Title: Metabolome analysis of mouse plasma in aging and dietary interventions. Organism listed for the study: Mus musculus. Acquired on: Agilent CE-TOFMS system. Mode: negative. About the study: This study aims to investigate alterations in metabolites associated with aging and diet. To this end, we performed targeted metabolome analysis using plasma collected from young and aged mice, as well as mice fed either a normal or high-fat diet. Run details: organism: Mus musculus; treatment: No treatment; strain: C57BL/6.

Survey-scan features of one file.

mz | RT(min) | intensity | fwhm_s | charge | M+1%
120.766 | 7.87 | 2.8e3 | 9 | - | -
60.184 | 7.88 | 6.5e3 | 13 | - | -
118.312 | 7.88 | 2.0e3 | 6 | - | -
61.820 | 7.88 | 1.4e3 | 5 | - | -
92.218 | 7.89 | 4.6e3 | 6 | - | -
119.726 | 7.90 | 1.0e4 | 8 | - | -
92.162 | 7.90 | 5.5e3 | 7 | - | -
58.856 | 7.90 | 4.2e3 | 6 | - | -
118.476 | 7.90 | 1.8e3 | 9 | - | -
118.933 | 7.90 | 1.7e3 | 9 | - | -
152.064 | 7.91 | 1.8e3 | 42 | - | -
121.432 | 7.91 | 1.8e3 | 7 | - | -
655.990 | 7.91 | 1.4e3 | 35 | - | -
92.291 | 7.92 | 3.2e3 | 5 | - | -
118.794 | 7.92 | 1.6e3 | 8 | - | -
96.970 | 7.93 | 1.0e4 | 21 | - | -
92.190 | 7.93 | 4.6e3 | 9 | - | -
61.733 | 7.93 | 1.5e3 | 6 | - | -
58.811 | 7.94 | 4.3e3 | 5 | - | -
58.883 | 7.94 | 4.0e3 | 4 | - | -
73.030 | 7.96 | 1.5e3 | 94 | - | -
92.638 | 7.96 | 1.4e3 | 4 | - | -
59.842 | 7.97 | 8.9e3 | 5 | - | -
58.767 | 7.97 | 4.3e3 | 5 | - | -
58.745 | 7.97 | 4.2e3 | 5 | - | -
61.117 | 7.97 | 2.5e3 | 6 | - | -
58.500 | 7.97 | 2.3e3 | 9 | - | -
96.985 | 7.98 | 9.8e3 | 8 | - | -
119.783 | 7.98 | 8.8e3 | 7 | - | -
106.025 | 7.99 | 1.8e3 | 7 | - | -
60.207 | 8.01 | 6.1e3 | 5 | - | -
60.446 | 8.01 | 4.3e3 | 8 | - | -
120.415 | 8.01 | 3.9e3 | 6 | - | -
60.876 | 8.01 | 2.7e3 | 5 | - | -
72.993 | 8.01 | 1.7e3 | 9 | - | -
120.779 | 8.03 | 2.6e3 | 5 | - | -
128.999 | 8.07 | 2.0e3 | 21 | - | -
118.755 | 8.07 | 1.6e3 | 7 | - | -
61.792 | 8.07 | 1.4e3 | 5 | - | -
92.688 | 8.07 | 1.4e3 | 7 | - | -
